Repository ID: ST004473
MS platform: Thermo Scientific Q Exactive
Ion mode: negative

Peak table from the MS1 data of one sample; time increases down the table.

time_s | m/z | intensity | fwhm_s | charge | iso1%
431 | 220.031 | 1.7e5 | 13 | - | -
431 | 223.029 | 1.4e5 | 9 | - | -
431 | 175.001 | 1.2e5 | 13 | - | -
431 | 187.039 | 1.2e5 | 16 | - | -
431 | 159.905 | 1.1e5 | 6 | - | -
431 | 136.040 | 1.0e5 | 22 | - | -
431 | 132.954 | 1.0e5 | 11 | - | -
431 | 86.025 | 9.9e4 | 118 | - | -
431 | 134.036 | 9.8e4 | 70 | - | -
431 | 132.900 | 9.6e4 | 17 | - | -
431 | 94.030 | 9.5e4 | 23 | - | -
431 | 152.035 | 9.2e4 | 100 | - | -
431 | 188.023 | 8.3e4 | 11 | - | -
431 | 137.892 | 7.3e4 | 14 | - | -
431 | 192.030 | 7.3e4 | 13 | - | -
431 | 145.041 | 7.3e4 | 19 | - | -
431 | 194.046 | 7.3e4 | 10 | - | -
431 | 168.832 | 7.2e4 | 7 | - | -
431 | 118.030 | 7.0e4 | 65 | - | -
431 | 154.881 | 6.8e4 | 16 | - | -
431 | 120.045 | 6.8e4 | 19 | - | -
431 | 137.987 | 6.6e4 | 13 | - | -
431 | 207.047 | 6.6e4 | 16 | - | -
431 | 72.993 | 6.2e4 | 42 | - | -
431 | 186.041 | 6.0e4 | 6 | - | -
431 | 227.023 | 5.8e4 | 7 | - | -
431 | 231.062 | 5.1e4 | 10 | - | -
431 | 272.795 | 4.4e4 | 11 | - | -
431 | 186.925 | 4.4e4 | 6 | - | -
431 | 120.057 | 4.3e4 | 35 | - | -
431 | 168.041 | 3.9e4 | 20 | - | -
433 | 210.931 | 3.7e5 | 17 | - | -
433 | 150.886 | 2.1e5 | 16 | - | -
433 | 157.087 | 1.7e5 | 267 | - | -
433 | 158.061 | 1.5e5 | 36 | - | -
433 | 225.026 | 1.2e5 | 10 | - | -
433 | 209.934 | 9.6e4 | 14 | - | -
433 | 173.045 | 6.7e4 | 10 | - | -
433 | 326.760 | 6.5e4 | 10 | - | -
433 | 212.839 | 5.0e4 | 14 | - | -
433 | 328.757 | 4.8e4 | 11 | - | -
433 | 246.913 | 4.7e4 | 13 | - | -
433 | 304.872 | 4.5e4 | 9 | - | -
433 | 187.061 | 4.3e4 | 16 | - | -
433 | 76.959 | 4.1e4 | 42 | - | -
433 | 211.931 | 3.8e4 | 16 | - | -
433 | 111.045 | 3.7e4 | 39 | - | -
434 | 243.082 | 3.1e5 | 33 | - | -
434 | 135.045 | 2.9e5 | 193 | 1 | 9
434 | 268.801 | 2.1e5 | 13 | - | -
434 | 115.070 | 1.9e5 | 357 | - | -
434 | 250.981 | 1.7e5 | 19 | - | -
434 | 270.798 | 1.4e5 | 13 | - | -
434 | 210.842 | 1.3e5 | 13 | - | -
434 | 266.804 | 1.2e5 | 14 | - | -
434 | 189.861 | 8.9e4 | 11 | - | -
434 | 186.103 | 8.1e4 | 115 | - | -
434 | 252.978 | 7.1e4 | 19 | - | -
434 | 165.837 | 6.1e4 | 13 | - | -
434 | 156.005 | 4.5e4 | 118 | - | -
434 | 228.026 | 4.4e4 | 36 | - | -
434 | 191.858 | 4.4e4 | 6 | - | -
434 | 104.034 | 3.7e4 | 52 | - | -
435 | 138.020 | 2.7e5 | 75 | - | -
435 | 263.063 | 1.1e5 | 12 | - | -
435 | 140.963 | 1.1e5 | 19 | - | -
435 | 141.092 | 7.0e4 | 128 | - | -
435 | 211.036 | 4.7e4 | 23 | - | -
435 | 189.036 | 4.6e4 | 11 | - | -
435 | 263.115 | 3.7e4 | 6 | - | -
437 | 74.962 | 9.4e4 | 60 | - | -
437 | 213.052 | 5.3e4 | 20 | - | -
437 | 96.985 | 4.4e4 | 31 | - | -
437 | 265.060 | 3.9e4 | 12 | - | -
438 | 154.062 | 2.8e5 | 36 | 1 | 9
438 | 74.024 | 2.5e5 | 38 | - | -
438 | 89.043 | 1.2e5 | 38 | - | -
438 | 136.991 | 5.7e4 | 95 | - | -
438 | 286.912 | 4.8e4 | 20 | - | -
438 | 151.062 | 4.3e4 | 30 | - | -
440 | 129.092 | 3.1e5 | 159 | 1 | 10
440 | 235.072 | 2.0e5 | 10 | 1 | 9
440 | 156.001 | 1.1e5 | 101 | - | -
440 | 176.983 | 1.1e5 | 12 | - | -
440 | 235.953 | 9.9e4 | 70 | - | -
440 | 79.939 | 7.3e4 | 13 | - | -
440 | 110.025 | 6.2e4 | 32 | - | -
440 | 116.080 | 5.5e4 | 71 | - | -
440 | 95.010 | 5.2e4 | 55 | - | -
440 | 135.048 | 4.0e4 | 29 | - | -
441 | 171.139 | 3.9e5 | 371 | - | -
441 | 306.058 | 2.8e5 | 9 | 1 | 11
441 | 111.020 | 2.0e5 | 41 | - | -
441 | 417.322 | 1.2e5 | 139 | 1 | 32
441 | 303.083 | 8.2e4 | 9 | - | -
441 | 132.057 | 6.0e4 | 7 | - | -
441 | 248.838 | 4.1e4 | 15 | - | -
441 | 107.036 | 4.1e4 | 30 | - | -
441 | 190.879 | 3.9e4 | 15 | - | -
443 | 121.944 | 1.4e5 | 65 | - | -
443 | 113.055 | 8.2e4 | 128 | - | -
443 | 156.998 | 7.3e4 | 117 | - | -
443 | 321.103 | 5.5e4 | 9 | - | -
443 | 250.835 | 4.9e4 | 15 | - | -
443 | 135.031 | 3.9e4 | 27 | - | -
443 | 132.920 | 3.9e4 | 31 | - | -
444 | 98.061 | 2.5e5 | 13 | - | -
444 | 389.291 | 2.0e5 | 114 | 1 | 25
444 | 157.077 | 4.3e4 | 13 | - | -
444 | 165.019 | 4.0e4 | 94 | - | -
446 | 246.056 | 3.3e5 | 41 | - | -
446 | 141.071 | 9.7e4 | 16 | - | -
446 | 256.851 | 5.6e4 | 23 | - | -
446 | 95.010 | 4.7e4 | 13 | - | -
447 | 119.947 | 3.8e5 | 65 | - | -
447 | 302.066 | 1.6e5 | 9 | - | -
447 | 326.111 | 9.7e4 | 9 | - | -
447 | 261.067 | 8.2e4 | 28 | - | -
447 | 304.063 | 4.0e4 | 6 | - | -
449 | 94.951 | 4.5e4 | 22 | - | -
450 | 198.892 | 1.0e5 | 33 | - | -
450 | 258.848 | 6.0e4 | 23 | - | -
451 | 112.052 | 3.3e5 | 97 | - | -
451 | 76.970 | 3.0e5 | 78 | - | -
451 | 91.031 | 5.0e4 | 18 | - | -
451 | 240.882 | 4.5e4 | 41 | - | -
453 | 200.889 | 7.7e4 | 36 | - | -
453 | 238.885 | 6.9e4 | 35 | - | -
453 | 145.050 | 6.5e4 | 12 | - | -
454 | 304.857 | 4.1e4 | 33 | - | -
456 | 85.999 | 1.4e5 | 118 | - | -
456 | 156.965 | 6.5e4 | 57 | - | -
457 | 140.964 | 1.2e5 | 22 | - | -
457 | 91.031 | 9.2e4 | 19 | - | -
459 | 176.983 | 1.2e5 | 19 | - | -
459 | 176.002 | 9.4e4 | 13 | - | -
459 | 94.951 | 5.3e4 | 65 | - | -
459 | 88.997 | 4.3e4 | 32 | - | -
459 | 95.976 | 3.7e4 | 41 | - | -
462 | 141.070 | 1.3e5 | 23 | - | -
463 | 97.004 | 1.1e5 | 10 | - | -
463 | 114.031 | 9.8e4 | 10 | - | -
463 | 214.995 | 7.4e4 | 9 | - | -
463 | 151.061 | 5.0e4 | 45 | - | -
463 | 103.007 | 4.8e4 | 16 | - | -
465 | 239.040 | 3.7e4 | 7 | - | -
466 | 176.983 | 1.3e5 | 7 | - | -
466 | 140.963 | 1.2e5 | 17 | - | -
466 | 185.043 | 1.0e5 | 12 | - | -
466 | 145.050 | 6.2e4 | 28 | - | -
466 | 255.089 | 4.9e4 | 7 | - | -
469 | 222.937 | 7.6e4 | 73 | - | -
469 | 313.098 | 5.8e4 | 10 | - | -
470 | 134.973 | 4.4e4 | 58 | - | -
472 | 180.926 | 1.4e5 | 51 | - | -
473 | 176.983 | 1.3e5 | 7 | - | -
473 | 359.152 | 8.8e4 | 12 | 1 | 26
473 | 286.891 | 5.4e4 | 49 | - | -
473 | 262.929 | 5.2e4 | 48 | - | -
475 | 140.964 | 1.3e5 | 10 | - | -
475 | 307.112 | 8.8e4 | 12 | - | -
476 | 205.098 | 4.1e5 | 9 | 1 | 10
476 | 235.072 | 8.4e4 | 12 | - | -
476 | 182.923 | 4.9e4 | 55 | - | -
478 | 281.108 | 5.9e4 | 15 | - | -
478 | 244.109 | 4.1e4 | 9 | - | -
479 | 141.070 | 1.4e5 | 17 | - | -
479 | 176.984 | 1.2e5 | 25 | - | -
479 | 246.898 | 8.9e4 | 67 | - | -
479 | 163.082 | 5.3e4 | 23 | - | -
481 | 210.041 | 4.4e4 | 13 | - | -
482 | 140.963 | 1.1e5 | 9 | - | -
484 | 145.971 | 3.9e4 | 51 | - | -
484 | 118.952 | 3.8e4 | 58 | - | -
485 | 100.986 | 5.1e4 | 52 | - | -
486 | 140.964 | 1.6e5 | 25 | - | -
488 | 151.061 | 4.9e4 | 20 | - | -
488 | 310.935 | 4.0e4 | 46 | - | -
491 | 218.006 | 1.1e5 | 35 | - | -
494 | 141.071 | 1.5e5 | 14 | - | -
494 | 259.113 | 8.4e4 | 14 | - | -
494 | 151.026 | 5.1e4 | 14 | - | -
494 | 228.205 | 4.5e4 | 132 | - | -
497 | 194.046 | 1.7e5 | 13 | - | -
497 | 262.067 | 5.2e4 | 10 | - | -
497 | 132.045 | 4.7e4 | 20 | - | -
498 | 88.040 | 4.1e5 | 13 | - | -
498 | 322.077 | 3.0e5 | 9 | 1 | 10
498 | 303.081 | 2.6e5 | 9 | - | -
498 | 240.085 | 2.4e5 | 11 | - | -
498 | 276.062 | 2.4e5 | 10 | 1 | 10
498 | 219.101 | 1.8e5 | 9 | - | -
498 | 322.088 | 1.8e5 | 11 | - | -
498 | 244.100 | 1.1e5 | 11 | - | -
498 | 298.044 | 1.1e5 | 10 | - | -
498 | 459.196 | 1.1e5 | 9 | - | -
498 | 445.200 | 8.7e4 | 6 | - | -
498 | 364.124 | 8.6e4 | 11 | - | -
498 | 153.103 | 8.0e4 | 10 | - | -
498 | 320.026 | 6.7e4 | 11 | - | -
